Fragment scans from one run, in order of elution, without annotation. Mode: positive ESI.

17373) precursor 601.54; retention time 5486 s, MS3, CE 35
175.0050 = 131
187.3150 = 45
189.2207 = 134
191.3467 = 71
193.1893 = 47
195.1529 = 49
217.1239 = 53
221.1367 = 42
231.2942 = 76
245.2188 = 247
247.3332 = 292
249.3044 = 62
251.4206 = 106
263.2927 = 544
265.3745 = 999
277.2141 = 57
301.3113 = 162
303.3533 = 52
319.3785 = 539
321.3086 = 205
339.1353 = 136
363.7126 = 62
369.2169 = 46
397.3604 = 43
499.4664 = 83
509.6789 = 216
527.4109 = 408
545.7043 = 80

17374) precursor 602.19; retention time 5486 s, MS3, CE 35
173.4211 = 57
175.2077 = 85
187.2106 = 80
199.0134 = 71
207.2948 = 40
235.4792 = 35
237.1793 = 62
245.2291 = 130
247.3886 = 311
249.0392 = 71
261.1492 = 42
263.2634 = 636
265.1757 = 999
299.5375 = 44
301.3486 = 108
303.5618 = 34
319.3514 = 666
321.4056 = 65
323.7230 = 41
335.4415 = 100
339.5563 = 114
359.7266 = 36
417.5591 = 47
491.9830 = 40
499.7057 = 41
509.6027 = 131
527.5273 = 405
545.5520 = 85

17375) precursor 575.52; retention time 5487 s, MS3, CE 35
163.1447 = 202
170.6548 = 59
187.3048 = 94
189.0226 = 148
201.1630 = 99
203.1434 = 186
212.9049 = 97
219.2150 = 65
221.2449 = 179
239.0287 = 856
241.3681 = 70
243.1743 = 64
245.4225 = 413
249.1975 = 214
263.2128 = 999
265.2531 = 134
273.5489 = 108
277.3084 = 92
295.1093 = 74
301.2819 = 140
313.3757 = 418
319.3373 = 805
335.1685 = 55
339.2241 = 89
465.6115 = 137
483.7156 = 57
501.6871 = 606
519.6567 = 105

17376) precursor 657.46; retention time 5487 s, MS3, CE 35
184.0102 = 286
236.5992 = 48
474.2672 = 175
598.3008 = 999

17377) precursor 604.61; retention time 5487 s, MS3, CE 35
176.1237 = 189
193.1767 = 101
246.2829 = 204
247.1447 = 629
248.5916 = 343
260.9863 = 204
264.1198 = 384
265.3905 = 808
266.2977 = 999
267.3568 = 121
268.1721 = 170
302.2060 = 354
321.2890 = 323
322.1790 = 421
323.1493 = 255
340.2550 = 794
387.6223 = 131
530.6259 = 235

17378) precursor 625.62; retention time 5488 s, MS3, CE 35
263.4554 = 37
305.3284 = 57
323.3970 = 39
341.4459 = 999

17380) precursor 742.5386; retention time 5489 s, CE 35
601.6225 = 999

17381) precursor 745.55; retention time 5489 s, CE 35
602.0475 = 44
602.6780 = 136
603.7183 = 249
604.5707 = 999

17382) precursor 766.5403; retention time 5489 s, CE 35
625.5003 = 999
626.1308 = 37
723.5566 = 33

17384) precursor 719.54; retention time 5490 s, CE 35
575.4532 = 34
576.8646 = 266
577.6647 = 999
578.6908 = 824

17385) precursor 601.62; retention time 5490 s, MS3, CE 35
175.2698 = 71
185.2439 = 34
189.4437 = 41
199.1338 = 34
201.0092 = 38
215.2386 = 63
221.3441 = 38
235.4698 = 38
245.2152 = 209
247.2384 = 257
249.2728 = 42
255.3079 = 58
263.1869 = 801
265.3310 = 999
283.3418 = 40
301.3773 = 80
305.4879 = 60
313.4843 = 32
319.4438 = 326
321.3622 = 123
335.3203 = 43
339.2810 = 56
415.3405 = 36
449.6102 = 89
492.1544 = 41
509.5903 = 108
527.5550 = 381
545.6631 = 86

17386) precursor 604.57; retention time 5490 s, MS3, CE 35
246.3441 = 154
247.2366 = 171
248.3716 = 333
265.2751 = 877
267.2831 = 999
319.4826 = 218
320.5732 = 225
340.3180 = 149
362.6957 = 99
388.2308 = 77
426.8124 = 78
428.4930 = 106
530.6772 = 794
547.6443 = 360

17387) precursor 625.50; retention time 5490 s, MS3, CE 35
201.0757 = 32
339.3951 = 36
341.4694 = 999

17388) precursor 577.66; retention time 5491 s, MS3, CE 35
174.1809 = 103
175.3516 = 214
187.0069 = 81
189.8231 = 148
200.3773 = 599
203.3924 = 176
206.3067 = 140
207.9949 = 193
218.3889 = 140
237.2214 = 999
238.9089 = 457
240.2852 = 155
245.5347 = 103
246.3463 = 111
247.2736 = 379
256.3232 = 137
263.1638 = 345
264.4210 = 534
265.2301 = 954
267.4055 = 535
299.2308 = 296
313.2823 = 869
319.5247 = 270
321.2895 = 191
347.7840 = 107
431.2726 = 133
501.1948 = 287
503.6263 = 125

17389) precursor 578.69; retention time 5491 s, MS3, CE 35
164.8777 = 253
175.9140 = 643
190.9936 = 772
206.7135 = 364
238.8208 = 179
239.4214 = 162
240.1506 = 989
247.1855 = 781
265.0160 = 999
266.0582 = 332
266.6588 = 773
320.0410 = 587
326.3630 = 235
468.6953 = 682
504.7032 = 357

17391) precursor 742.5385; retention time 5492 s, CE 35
601.5538 = 517
602.6281 = 999

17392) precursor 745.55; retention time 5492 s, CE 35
602.4722 = 147
603.4302 = 128
604.5158 = 999

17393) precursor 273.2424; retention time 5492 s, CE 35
129.0084 = 251
135.1577 = 267
145.0740 = 297
211.1624 = 606
212.9713 = 163
255.0605 = 999

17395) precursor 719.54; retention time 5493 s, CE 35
575.4824 = 45
577.0010 = 388
577.6300 = 999
578.5681 = 606

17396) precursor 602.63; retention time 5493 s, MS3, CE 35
173.8858 = 133
177.2742 = 80
178.1443 = 42
183.0763 = 58
186.8926 = 66
191.1443 = 69
235.4529 = 71
245.2939 = 275
247.4677 = 342
263.0205 = 757
264.3270 = 363
265.2844 = 999
299.1890 = 172
301.7532 = 63
319.4190 = 293
320.2374 = 85
335.4221 = 51
339.3991 = 68
372.4604 = 34
401.3470 = 55
420.5319 = 65
426.5516 = 52
430.8433 = 83
521.2919 = 94
527.6493 = 237
528.5423 = 285
545.6486 = 65
584.5989 = 74

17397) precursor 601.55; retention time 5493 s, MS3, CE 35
174.9778 = 76
176.9889 = 88
189.2633 = 38
195.4065 = 37
202.8732 = 37
205.1107 = 73
209.1459 = 173
213.2383 = 40
219.3960 = 40
220.9648 = 75
235.3392 = 256
241.4431 = 49
245.2672 = 179
247.1280 = 122
249.3043 = 164
255.0044 = 59
261.3403 = 206
263.1940 = 521
265.2703 = 445
319.3679 = 999
323.5342 = 114
339.2796 = 108
399.6362 = 55
411.6339 = 51
457.6846 = 108
465.5662 = 48
491.6500 = 67
527.6166 = 360

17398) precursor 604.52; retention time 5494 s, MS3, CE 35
182.1685 = 95
247.6169 = 191
265.4330 = 932
266.4899 = 999
267.3461 = 242
319.1673 = 77
322.3187 = 502
328.9694 = 130
340.4667 = 539
400.7652 = 340
530.7421 = 397

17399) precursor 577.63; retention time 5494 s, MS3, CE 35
503.5478 = 999

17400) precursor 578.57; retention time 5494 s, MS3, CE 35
189.0562 = 255
201.0832 = 163
219.2417 = 101
237.1497 = 887
238.1666 = 520
239.3324 = 506
240.3246 = 520
247.4471 = 271
263.2861 = 200
264.2741 = 576
265.3824 = 762
266.3840 = 535
267.1248 = 141
293.2914 = 528
299.2224 = 999
313.4954 = 132
314.4359 = 333
320.3007 = 715
321.5328 = 643
322.6713 = 160
339.5010 = 253
467.7162 = 224
503.4732 = 929
520.5699 = 255
543.6696 = 328

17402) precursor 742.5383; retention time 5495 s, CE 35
601.5851 = 999
602.6205 = 896

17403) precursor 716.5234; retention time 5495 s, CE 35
575.7596 = 183
576.5906 = 999
577.5473 = 572

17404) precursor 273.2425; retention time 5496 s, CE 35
135.0364 = 400
140.9894 = 313
144.9305 = 242
165.1065 = 173
167.9650 = 166
177.0876 = 388
185.1713 = 200
200.7745 = 276
207.0392 = 392
217.2732 = 999
228.2717 = 162
231.2537 = 189
255.1180 = 286
256.0331 = 121

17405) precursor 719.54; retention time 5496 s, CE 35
575.4902 = 50
577.4606 = 999
578.5464 = 543

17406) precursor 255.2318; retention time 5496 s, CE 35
157.0711 = 45
171.0655 = 87
185.1089 = 70
199.0518 = 55
219.2216 = 237
237.1458 = 999

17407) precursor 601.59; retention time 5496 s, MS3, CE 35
185.2477 = 78
187.1929 = 61
214.0786 = 40
219.3734 = 37
221.3170 = 57
245.2012 = 96
247.2373 = 266
249.2332 = 56
263.3305 = 863
265.2830 = 999
271.3186 = 32
283.2663 = 48
301.1705 = 67
319.2649 = 483
321.4867 = 197
323.2783 = 56
325.3049 = 48
335.3032 = 40
339.7462 = 52
397.2206 = 33
415.0750 = 71
429.6586 = 62
509.8544 = 171
527.5817 = 114
545.4337 = 119

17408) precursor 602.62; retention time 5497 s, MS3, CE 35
172.1349 = 68
177.3300 = 76
187.2518 = 106
205.4730 = 71
207.1389 = 68
215.3315 = 66
221.1788 = 75
227.5382 = 68
245.2271 = 320
246.4080 = 179
248.2943 = 199
263.2818 = 467
264.2444 = 93
265.3090 = 999
266.3123 = 544
301.5245 = 77
319.4171 = 383
320.3292 = 318
321.5117 = 185
322.3922 = 65
323.3959 = 193
335.6231 = 63
500.4530 = 91
510.5284 = 106
527.7594 = 200
528.5012 = 201
545.7360 = 122
546.5400 = 77

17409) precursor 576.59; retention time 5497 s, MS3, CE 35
163.2117 = 195
166.4590 = 112
174.9494 = 249
177.1456 = 209
187.1926 = 142
189.0120 = 475
202.0068 = 201
204.1256 = 234
218.7023 = 139
239.1550 = 481
240.1183 = 400
245.4499 = 199
246.1950 = 398
263.1537 = 616
264.2534 = 642
266.2475 = 146
313.4008 = 163
319.4245 = 231
320.3860 = 999
321.5473 = 172
332.3845 = 180
335.1725 = 299
362.6117 = 218
366.3731 = 159
484.7620 = 175
501.6405 = 340
502.5158 = 434
553.6719 = 132

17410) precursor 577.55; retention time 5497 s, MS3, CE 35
181.9068 = 145
185.0589 = 109
192.8984 = 115
208.2986 = 132
209.1079 = 133
219.2695 = 116
221.0938 = 337
222.2115 = 151
237.2715 = 282
239.1213 = 679
240.0360 = 271
241.3988 = 196
245.3479 = 160
250.3722 = 138
263.2171 = 865
264.2533 = 999
265.1683 = 488
297.3290 = 134
301.1976 = 247
302.4298 = 134
319.2783 = 589
320.3781 = 412
342.8190 = 147
433.1984 = 369
485.7151 = 158
502.5931 = 313
503.4350 = 147
520.4952 = 247

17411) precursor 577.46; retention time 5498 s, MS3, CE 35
177.1320 = 611
221.1420 = 539
237.2621 = 809
240.3546 = 133
247.0191 = 602
263.2424 = 74
265.5612 = 374
267.1976 = 340
298.2862 = 248
313.4079 = 298
319.6157 = 999
321.4189 = 91
387.8145 = 234
475.7106 = 149
521.6391 = 788

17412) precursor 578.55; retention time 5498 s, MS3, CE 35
237.2154 = 999
239.7911 = 616
246.2213 = 267
248.5462 = 481
263.1580 = 192
265.3894 = 174
293.4945 = 287
313.5133 = 296
320.1914 = 241
321.1553 = 203
485.4000 = 164
504.4357 = 184

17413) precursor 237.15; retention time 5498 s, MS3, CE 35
109.1163 = 38
137.0172 = 42
149.0292 = 83
163.1285 = 108
177.1180 = 35
219.2649 = 999

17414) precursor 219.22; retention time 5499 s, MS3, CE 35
66.9397 = 113
81.0100 = 72
84.7308 = 33
95.0805 = 192
107.0710 = 54
108.9211 = 286
121.0347 = 355
122.9256 = 177
135.0516 = 731
137.1178 = 120
149.0772 = 999
150.8438 = 79
163.0930 = 897
177.2046 = 411
191.1777 = 35

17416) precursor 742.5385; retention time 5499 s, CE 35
601.5439 = 999
602.6060 = 739

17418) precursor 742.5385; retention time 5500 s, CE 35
601.8127 = 249
602.5612 = 977
603.5349 = 999

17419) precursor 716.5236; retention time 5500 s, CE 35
575.6662 = 160
576.5427 = 999
577.5098 = 734

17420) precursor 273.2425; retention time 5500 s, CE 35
84.0036 = 323
135.0004 = 340
237.2565 = 355
255.3491 = 923
256.3576 = 999

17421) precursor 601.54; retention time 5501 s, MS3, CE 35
171.3037 = 63
175.0834 = 106
177.2168 = 36
179.2258 = 38
187.0885 = 45
189.2175 = 86
191.0356 = 43
199.0865 = 58
219.3063 = 50
227.3885 = 38
245.1844 = 196
247.0879 = 189
249.2107 = 57
263.3086 = 903
265.3349 = 999
283.3110 = 48
301.3696 = 233
319.4095 = 684
321.4412 = 209
337.3895 = 78
339.4850 = 36
375.5182 = 151
471.4315 = 65
491.9786 = 52
507.9805 = 49
509.6358 = 158
527.5826 = 502
545.4543 = 165

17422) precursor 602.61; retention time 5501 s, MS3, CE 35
171.9229 = 110
177.1202 = 60
177.8418 = 57
198.9123 = 137
218.2292 = 63
221.3637 = 75
235.1827 = 119
243.5411 = 129
245.2770 = 377
247.0534 = 361
248.1433 = 97
263.2510 = 999
264.2596 = 574
265.3712 = 793
266.2758 = 577
273.2113 = 58
319.3071 = 771
320.3983 = 177
321.4170 = 198
339.3768 = 133
415.5101 = 78
447.2459 = 62
527.5080 = 187
528.6916 = 139
545.0527 = 119
546.5454 = 92
566.0229 = 103
583.6949 = 113

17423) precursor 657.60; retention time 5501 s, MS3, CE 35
184.0960 = 764
325.9453 = 101
474.4863 = 330
559.4821 = 73
598.5400 = 999

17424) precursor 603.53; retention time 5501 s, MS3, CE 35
186.2358 = 81
189.0726 = 59
195.0525 = 63
224.3136 = 110
227.4557 = 86
235.2377 = 90
246.4878 = 88
247.1398 = 280
247.7985 = 61
249.9982 = 249
263.1795 = 457
264.5946 = 243
265.3698 = 999
266.4569 = 281
279.5079 = 62
302.2712 = 246
319.4559 = 449
320.3236 = 144
321.4066 = 436
322.4033 = 130
324.3367 = 75
339.3008 = 79
509.4064 = 113
511.8720 = 104
528.5872 = 155
529.6279 = 92
546.4792 = 112
547.5526 = 148

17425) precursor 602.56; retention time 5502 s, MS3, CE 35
171.1820 = 296
176.2510 = 111
193.1549 = 330
225.7713 = 201
245.1858 = 908
247.2865 = 142
263.8767 = 996
265.2455 = 999
266.2015 = 131
277.3486 = 369
319.4005 = 211
321.5295 = 132
322.2428 = 204
524.3867 = 163
529.6425 = 173
546.7690 = 320

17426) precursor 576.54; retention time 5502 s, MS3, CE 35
164.2185 = 100
173.1598 = 42
177.2112 = 122
178.1340 = 118
179.1884 = 82
189.3566 = 142
205.4765 = 45
217.3531 = 73
221.0940 = 81
235.2145 = 121
239.1230 = 999
240.1393 = 209
245.4100 = 118
249.0633 = 79
263.1553 = 692
264.3121 = 515
279.4105 = 50
281.4189 = 73
290.6983 = 130
297.8680 = 197
298.5026 = 123
319.3566 = 393
320.3076 = 231
484.6157 = 178
502.0252 = 226
502.6651 = 166
519.8621 = 77
520.5778 = 83

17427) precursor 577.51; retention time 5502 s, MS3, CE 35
163.3210 = 144
173.2220 = 168
176.1773 = 160
177.9394 = 363
188.9907 = 264
191.1214 = 117
213.0184 = 143
215.1152 = 201
218.9900 = 272
221.2181 = 172
222.1426 = 124
237.2248 = 425
239.0791 = 639
240.0222 = 147
246.2856 = 166
248.0645 = 195
263.3068 = 999
264.3003 = 991
265.5824 = 231
267.2301 = 120
302.3578 = 264
314.2373 = 253
319.3287 = 841
320.3697 = 409
450.4725 = 267
484.8351 = 133
502.5663 = 435
503.5828 = 282

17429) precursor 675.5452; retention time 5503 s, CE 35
657.4893 = 999

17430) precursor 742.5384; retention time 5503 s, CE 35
601.5080 = 89
602.7027 = 307
603.5487 = 999

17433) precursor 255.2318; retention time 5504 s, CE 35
143.0246 = 31
157.0582 = 34
171.1172 = 63
185.0901 = 76
199.1092 = 60
219.2709 = 229
237.1864 = 999

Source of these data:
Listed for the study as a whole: food metagenome, blank sample
MS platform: LTQ-FT (Thermo Fisher Scientific)
This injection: organism: food metagenome; food: Cheeses (processed)
Dataset: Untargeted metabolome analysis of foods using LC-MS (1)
